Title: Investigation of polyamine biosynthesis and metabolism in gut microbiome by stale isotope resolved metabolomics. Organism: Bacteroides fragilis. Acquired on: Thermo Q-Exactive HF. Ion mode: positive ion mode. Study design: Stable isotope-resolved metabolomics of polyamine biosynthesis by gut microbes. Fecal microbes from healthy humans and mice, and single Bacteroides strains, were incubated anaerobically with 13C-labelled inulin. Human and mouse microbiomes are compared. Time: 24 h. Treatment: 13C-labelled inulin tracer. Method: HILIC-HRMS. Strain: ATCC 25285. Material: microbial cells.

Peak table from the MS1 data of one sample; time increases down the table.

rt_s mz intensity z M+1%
241 393.2128 3.6e5 - -
241 202.0534 3.5e5 - -
241 447.2451 3.3e5 - -
241 416.2142 3.2e5 - -
241 432.2456 3.1e5 - -
241 409.2180 3.1e5 - -
241 584.3039 3.0e5 - -
241 217.0643 3.0e5 - -
241 586.3208 2.8e5 - -
241 446.2612 2.8e5 - -
241 654.3455 2.8e5 - -
241 324.1556 2.7e5 - -
241 303.1748 2.7e5 - -
241 664.3080 2.6e5 - -
241 431.2501 2.5e5 - -
241 488.2717 2.4e5 - -
241 353.2074 2.4e5 - -
241 77.0396 2.3e5 - -
241 411.1991 2.2e5 - -
241 259.1290 2.1e5 - -
241 407.2284 2.1e5 - -
241 166.0783 1.2e6 - -
241 182.0814 1.1e6 - -
241 209.0923 7.0e5 - -
241 655.3420 4.6e5 - -
241 166.0995 3.9e5 - -
241 374.2288 3.2e5 - -
241 354.2023 2.9e5 - -
241 614.3512 2.9e5 - -
241 411.2237 2.9e5 - -
241 204.0869 2.8e5 - -
241 441.2135 2.5e5 - -
241 562.2898 2.2e5 - -
241 464.2141 2.2e5 - -
242 571.2542 8.6e5 - -
242 499.2514 4.9e5 - -
242 481.2293 4.4e5 - -
242 514.2874 4.0e5 - -
242 331.1625 4.0e5 - -
242 443.2256 3.7e5 - -
242 371.1926 3.2e5 - -
242 401.2225 2.7e5 - -
242 366.1777 2.6e5 - -
242 165.8483 2.4e5 - -
242 377.2035 2.2e5 - -
243 247.1484 6.2e5 - -
243 491.2505 5.3e5 - -
243 343.1614 4.4e5 - -
243 128.0708 3.6e5 - -
243 213.0872 3.6e5 - -
243 397.2199 3.6e5 - -
243 340.1869 3.4e5 - -
243 230.1218 2.3e5 - -
243 302.1712 2.0e6 - -
243 103.0547 1.6e6 - -
243 469.2411 1.3e6 - -
243 351.1764 1.2e6 1 16
243 229.0644 1.0e6 - -
243 134.0272 9.6e5 - -
243 276.1443 9.0e5 - -
243 167.0834 7.8e5 - -
243 131.0494 7.6e5 - -
243 220.1181 6.9e5 - -
243 333.1762 6.1e5 - -
243 316.1505 6.0e5 - -
243 538.2510 5.4e5 - -
243 310.1289 4.9e5 - -
243 473.2367 4.8e5 - -
243 132.0657 4.5e5 - -
243 417.2344 4.4e5 - -
243 118.0655 4.2e5 - -
243 304.8689 4.1e5 - -
243 165.4687 3.7e5 - -
243 288.1556 3.5e5 - -
243 447.1586 3.5e5 - -
243 374.2034 3.1e5 - -
243 571.3088 3.0e5 - -
243 170.0813 2.7e5 - -
243 238.1076 2.7e5 - -
243 193.0644 2.6e5 - -
243 461.2607 2.6e5 - -
243 560.2926 2.4e5 - -
243 531.2779 2.4e5 - -
243 553.2980 2.3e5 - -
243 229.0972 2.2e5 - -
243 228.1061 2.2e5 - -
244 215.1029 7.3e5 - -
244 576.3029 6.9e5 1 28
244 429.2346 6.1e5 - -
244 569.2933 5.8e5 - -
244 91.0551 3.0e5 - -
244 191.0486 2.3e5 - -
244 386.2035 2.2e5 - -
244 472.2406 1.3e6 - -
244 366.1662 1.3e6 - -
244 190.0864 1.1e6 - -
244 604.2982 8.2e5 1 34
244 360.2128 8.0e5 - -
244 315.1661 8.0e5 - -
244 381.1872 7.0e5 - -
